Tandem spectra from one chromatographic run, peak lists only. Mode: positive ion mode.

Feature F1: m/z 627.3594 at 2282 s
strong (>30%): 341.285
medium (5-30%): 194.997 269.188 569.326 609.361 610.482
weak (<5%): 267.180 287.257 339.291 342.156 395.364 401.242 441.475 451.036 473.177 564.381 567.255

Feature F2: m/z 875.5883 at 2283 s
strong (>30%): 691.608 789.557 791.552
medium (5-30%): 400.204 577.523 591.506 603.629 606.422 616.721 687.526 689.683 690.692 716.523 765.473 771.599 773.718 775.604 802.469 813.582 816.624 817.771 831.167 832.032 840.592 842.516 844.536 858.498 859.583

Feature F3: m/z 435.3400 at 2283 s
strong (>30%): 98.984
medium (5-30%): 149.023 150.027 208.953 210.950
weak (<5%): 95.086 109.101 111.118 123.117 151.027 212.947

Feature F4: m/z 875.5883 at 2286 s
strong (>30%): 690.685 857.720
medium (5-30%): 249.166 441.357 524.350 536.558 576.688 601.627 605.748 621.194 689.719 739.042 770.750 774.529 777.790 787.553 788.598 789.613 790.574 815.707 817.663 830.624 831.490 839.991 844.613 846.503 858.633 859.802

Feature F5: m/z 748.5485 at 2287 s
strong (>30%): 183.986 730.521
medium (5-30%): 364.313 385.358 563.581 605.605 607.605
weak (<5%): 365.272 390.267 492.294 510.285 650.639 688.570 703.555 712.499 731.608

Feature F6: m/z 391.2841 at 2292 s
strong (>30%): 113.058 148.948 279.069
medium (5-30%): 71.088 166.963 260.935 373.282
weak (<5%): 328.147

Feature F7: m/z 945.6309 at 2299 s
strong (>30%): 219.155 362.146 524.455 552.395 592.163 770.570 900.715 927.668
medium (5-30%): 334.179 440.292 468.129 498.326 534.478 580.406 590.954 604.438 620.420 646.643 647.623 714.533 724.184 727.386 826.605 843.788 860.494 885.383 923.975 940.147

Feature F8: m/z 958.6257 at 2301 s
strong (>30%): 608.348 871.663 940.091 940.736
medium (5-30%): 342.308 351.260 413.067 448.430 463.436 464.400 575.192 675.134 730.740 742.603 822.401 838.576 854.610 855.497 870.491 873.636 884.842 889.730 896.275 900.666 917.262 922.485 926.609 941.624

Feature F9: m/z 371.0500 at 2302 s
strong (>30%): 259.161 329.001 355.087
medium (5-30%): 128.984 146.966 195.027 241.118 294.989 311.085 353.098
weak (<5%): 111.076 269.058 283.083 325.205 328.295 352.357 354.180

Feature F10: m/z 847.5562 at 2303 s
strong (>30%): 565.285 566.504 662.590
medium (5-30%): 184.037 219.263 220.198 346.218 347.350 552.397 562.392 563.347 564.340 577.298 603.556 606.676 633.330 634.422 679.484 719.841 746.530 784.407 787.827 788.675 789.537 802.532 811.666 829.640 830.603

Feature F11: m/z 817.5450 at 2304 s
strong (>30%): 184.073
medium (5-30%): 163.112 185.077 195.002 219.174 433.234 505.232 600.503 632.565
weak (<5%): 95.085 107.049 121.104 176.993 186.078 313.276 336.187 487.218 568.700 573.480 599.379

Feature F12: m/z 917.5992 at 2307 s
strong (>30%): 524.225 552.399 592.346 634.228 759.542 770.577 771.720 830.909 831.605 857.409 899.388 900.562
medium (5-30%): 219.168 261.210 602.686 612.500 635.674 645.844 676.880 714.459 732.662 777.446 783.785 830.174 832.968 835.811 844.782 901.583

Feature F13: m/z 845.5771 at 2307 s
strong (>30%): 184.073 219.174
medium (5-30%): 120.966 163.112 217.158 346.174 389.303
weak (<5%): 138.820 167.806 171.183 179.105 185.077 222.154 234.824 260.159 270.776 459.754 461.297 467.525 540.472 550.322 662.280 705.099 842.845

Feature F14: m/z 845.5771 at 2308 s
strong (>30%): 219.097 564.353 632.298
medium (5-30%): 217.099 346.247 509.390 576.313 660.702 688.456 744.625 782.588 800.585 827.626
weak (<5%): 203.110 413.352 455.316 457.219 506.317 565.379 659.657 687.452 786.607 789.720

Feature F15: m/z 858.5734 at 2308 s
strong (>30%): 207.998 673.517 771.486
medium (5-30%): 120.966 184.073 487.218 651.530
weak (<5%): 91.055 106.852 109.101 147.831 156.096 211.062 228.840 306.986 326.277 426.846 442.850 521.329 542.211 622.263 691.515 821.374

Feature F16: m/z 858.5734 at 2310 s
strong (>30%): 673.518 771.531
medium (5-30%): 651.592 840.646
weak (<5%): 207.976 500.310 671.594 675.515 691.684 753.644 770.661 773.127 799.621 822.781 823.656 826.669

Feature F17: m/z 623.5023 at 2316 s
strong (>30%): 313.306
medium (5-30%): 131.048 143.097 145.024 155.046 157.036 159.032 169.022 171.074 173.065 181.172 183.071 185.107 187.089 197.117 199.049 201.121 211.163 213.157 223.174 225.235 239.158 293.181 311.271 337.277 367.283 567.404 605.453

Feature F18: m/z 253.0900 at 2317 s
strong (>30%): 194.982 210.985 235.116
medium (5-30%): 168.892 177.029 193.104 197.139 207.168 211.784 217.195 225.155 236.161
weak (<5%): 111.098 121.099 123.030 135.014 137.061 149.176 151.191 153.109 165.049 179.067 196.016 209.125 210.126

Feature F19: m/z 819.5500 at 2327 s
strong (>30%): 481.251 634.639
medium (5-30%): 337.300 338.347 339.387 340.300 433.297 459.310 577.309 578.378 632.635 633.772 759.683 761.690 801.581 802.563
weak (<5%): 184.087 383.339 462.306 482.134 565.302 575.767 631.542 689.527 690.562 756.638 763.515 787.607

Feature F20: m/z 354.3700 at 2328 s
strong (>30%): 103.071 175.070
medium (5-30%): 266.996 336.367 337.239
weak (<5%): 309.218

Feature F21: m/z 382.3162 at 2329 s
strong (>30%): 103.075
medium (5-30%): 382.314
weak (<5%): 119.069 179.992 187.037 218.843 251.019 257.942 274.974 373.719

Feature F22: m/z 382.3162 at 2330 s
strong (>30%): 103.088 175.097
medium (5-30%): 337.343 364.253 365.431
weak (<5%): 119.082 309.278 319.193 322.242 340.318

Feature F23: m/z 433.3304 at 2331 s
strong (>30%): 85.109 127.039 141.050 275.051 289.032
medium (5-30%): 99.066 149.007 293.188 307.119
weak (<5%): 320.977 322.907

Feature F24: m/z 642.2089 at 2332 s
strong (>30%): 237.079 355.070
medium (5-30%): 149.045 223.063 281.051 285.010 299.062 341.018 359.028
weak (<5%): 221.083 225.042 239.097 266.999 311.101 371.104 429.087

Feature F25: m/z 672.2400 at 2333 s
strong (>30%): 357.045 373.110 595.062
medium (5-30%): 223.007 225.053 355.051 356.081 371.133 372.125 445.103 446.271 447.133 579.084 609.228
weak (<5%): 207.057 208.954 429.192 431.209 593.494 595.885 608.339 654.562

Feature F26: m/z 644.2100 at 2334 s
strong (>30%): 373.093 595.184
medium (5-30%): 223.021 355.078 356.078 357.095 371.112 372.094 445.128 446.219 447.140 579.197 594.520 609.201
weak (<5%): 224.080 225.074 593.450 626.660

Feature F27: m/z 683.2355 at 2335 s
strong (>30%): 498.534 602.604 620.548 623.579 624.634 637.807 638.495 664.895 665.541
medium (5-30%): 291.147 329.318 397.154 429.320 481.427 489.177 502.599 521.205 585.577 588.296 594.777 596.851 607.430 619.514 625.371 647.396 648.449 666.576 667.853

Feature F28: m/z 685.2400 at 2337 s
strong (>30%): 429.099 430.121
medium (5-30%): 340.986 342.073 355.009 356.044 549.620 666.755 667.616
weak (<5%): 281.098 372.085 393.161 431.120 445.142 451.535 500.363 506.204 511.309 520.048 555.476 580.134 586.848 587.672 598.203 625.337 627.605 668.359 677.141

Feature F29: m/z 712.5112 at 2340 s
strong (>30%): 649.609 694.583 695.439
medium (5-30%): 361.354 375.228 392.395 416.272 417.293 422.417 458.405 466.434 495.524 526.723 576.629 577.443 589.321 602.281 610.612 614.720 631.555 636.723 654.625 664.439 666.541 667.664 668.598 669.441 704.117

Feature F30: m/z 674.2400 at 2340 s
strong (>30%): 357.003 373.098 449.160 596.551 597.175 611.069
medium (5-30%): 222.941 224.105 225.006 355.156 356.031 358.009 359.027 371.122 372.144 374.120 375.046 433.092 446.156 447.099 448.072 581.242 655.767 656.521 657.562
weak (<5%): 227.047 431.154 614.509

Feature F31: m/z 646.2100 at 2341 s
strong (>30%): 597.077
medium (5-30%): 357.041 358.057 359.072 372.150 373.108 374.073 375.098 447.133 448.105 449.128 611.218
weak (<5%): 223.083 224.994 355.119 356.099 371.134 446.140 581.257 595.198 627.613 628.550

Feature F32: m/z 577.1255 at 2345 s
strong (>30%): 221.062 265.287 355.051 415.219 517.299 558.518 559.610 560.556
medium (5-30%): 123.088 237.142 278.177 280.995 307.176 341.203 429.760 445.237 446.490 447.452 463.310 464.271 489.116 503.458 515.988 519.427 531.303 532.423 541.467 569.233

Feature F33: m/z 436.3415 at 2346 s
strong (>30%): 98.984 100.112 149.023
medium (5-30%): 109.064 123.080 155.923 210.951 251.049 285.827 324.196 357.341 360.014 362.787
weak (<5%): 138.169 138.174 165.133 173.961 261.742

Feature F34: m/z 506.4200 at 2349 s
strong (>30%): 461.285 488.399
medium (5-30%): 155.102 443.299 489.302
weak (<5%): 169.098 215.192 217.161 225.001 253.223 283.059 289.240 350.334 403.174 407.398 409.310 417.955 418.805 425.390 444.533 445.786 446.503 447.448 462.201 471.106 490.033 491.160 497.431

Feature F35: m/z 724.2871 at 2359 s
strong (>30%): 361.298 364.297 365.391 539.431 679.436 706.604 707.521
medium (5-30%): 359.354 360.314 366.255 383.842 386.211 444.815 477.478 541.457 583.628 587.970 607.576 615.686 626.606 637.279 642.300 643.622 648.766 661.590 665.471 666.611 705.689

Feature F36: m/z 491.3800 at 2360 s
strong (>30%): 446.338
medium (5-30%): 402.968 445.359 473.365
weak (<5%): 429.284 433.509 435.321 455.380 474.279 482.917

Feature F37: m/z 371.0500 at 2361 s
strong (>30%): 195.036
medium (5-30%): 116.968 268.950 285.010 310.997 329.008 355.070 371.055
weak (<5%): 118.984 159.015 192.897 353.044

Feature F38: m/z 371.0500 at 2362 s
strong (>30%): 355.068
medium (5-30%): 194.975 259.163 329.012 353.125 355.767
weak (<5%): 129.040 146.976 241.215 295.011 310.983

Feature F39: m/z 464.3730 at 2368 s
strong (>30%): 95.086 97.065 99.044 100.112 109.101 123.080 149.023 266.029 464.371
medium (5-30%): 92.011 245.152 455.974

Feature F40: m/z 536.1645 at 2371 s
strong (>30%): 149.045 281.051 299.062 415.037
medium (5-30%): 147.066 167.055 221.084 223.063 239.094 326.966 341.018 344.976 359.028
weak (<5%): 225.042 355.070

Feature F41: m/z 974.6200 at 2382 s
strong (>30%): 756.501 912.673 916.697 956.606
medium (5-30%): 285.308 442.371 572.295 580.548 615.646 647.630 678.238 691.197 731.621 754.892 763.402 786.768 817.813 820.560 855.656 875.721 898.499 911.214 914.318 916.078 938.544 954.531 955.228 957.745

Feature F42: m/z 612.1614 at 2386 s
strong (>30%): 355.069 356.070 357.067
medium (5-30%): 149.045 221.084 223.079 239.095 241.093 281.051 282.053 283.048 285.010 286.010 287.006 299.062 300.059 301.058 402.980 417.036 420.991
weak (<5%): 167.056 225.042 269.276 346.976 400.983 401.988 418.987 479.738

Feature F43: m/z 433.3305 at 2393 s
strong (>30%): 127.043 141.045 275.051 289.051
medium (5-30%): 85.088 99.078 148.966 293.107 307.156 320.941
weak (<5%): 322.881

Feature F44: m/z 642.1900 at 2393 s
strong (>30%): 355.080 371.117 445.151 593.155 597.069
medium (5-30%): 223.094 280.983 282.063 283.089 297.065 298.122 299.058 301.073 356.121 357.065 372.149 374.122 375.242 607.203 624.189 625.558
weak (<5%): 207.122 565.825 576.798 577.428 579.311 594.313 624.907

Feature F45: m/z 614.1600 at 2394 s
strong (>30%): 596.526 597.251
medium (5-30%): 281.062 282.143 283.074 297.097 298.131 299.085 300.192 301.101 355.005 357.043 358.163 359.093 375.088 533.526 551.465 554.569 579.127
weak (<5%): 253.230 257.228 341.381 373.236 415.408 491.436 532.591 538.799 569.546

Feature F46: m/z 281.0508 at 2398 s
strong (>30%): 263.176
medium (5-30%): 105.104 111.149 123.134 203.166 221.113 223.104 225.145 235.205 239.092 245.210 253.259
weak (<5%): 135.139 137.066 149.088 155.106 161.115 169.033 180.078 191.142 193.157 197.165 207.259 209.134 211.162 217.232 237.231 264.183

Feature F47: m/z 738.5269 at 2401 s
strong (>30%): 375.316 597.619 675.648 693.450 720.465 721.414
medium (5-30%): 265.239 341.099 361.362 421.990 455.373 479.406 553.493 566.719 582.219 602.684 639.396 640.586 647.800 649.692 657.831 659.624 661.574 678.563 679.516 703.485 716.382 722.245

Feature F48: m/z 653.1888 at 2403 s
strong (>30%): 341.353 447.175 590.570 607.466 635.388
medium (5-30%): 169.090 181.059 184.073 194.971 283.213 367.306 369.285 391.075 435.388 468.430 483.331 541.300 548.224 565.398 571.416 578.627 589.568 593.405 595.461 597.345 608.609 636.503 637.156

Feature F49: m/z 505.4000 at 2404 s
strong (>30%): 283.115 445.470 460.363 487.482 488.413
medium (5-30%): 181.156 195.029 237.128 240.987 281.110 282.173 311.106 388.345 401.038 416.176 417.100 423.149 424.143 429.401 442.458 443.828 444.787 447.343 469.392 470.268 486.589 489.215 496.976

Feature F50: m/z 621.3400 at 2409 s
strong (>30%): 415.182 565.273
medium (5-30%): 161.067 225.030 229.073 239.015 337.196 416.150 509.234
weak (<5%): 172.994 271.229 281.061 295.116 335.138 351.261 433.295 566.271 603.487

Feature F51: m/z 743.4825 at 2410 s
strong (>30%): 194.901 549.502 571.508
medium (5-30%): 589.526 725.647
weak (<5%): 413.206 487.303 505.224

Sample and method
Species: Mus musculus
MS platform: LTQ Orbitrap Velos
Method: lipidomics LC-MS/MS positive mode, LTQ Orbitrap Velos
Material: lung
Time: 1 days
Data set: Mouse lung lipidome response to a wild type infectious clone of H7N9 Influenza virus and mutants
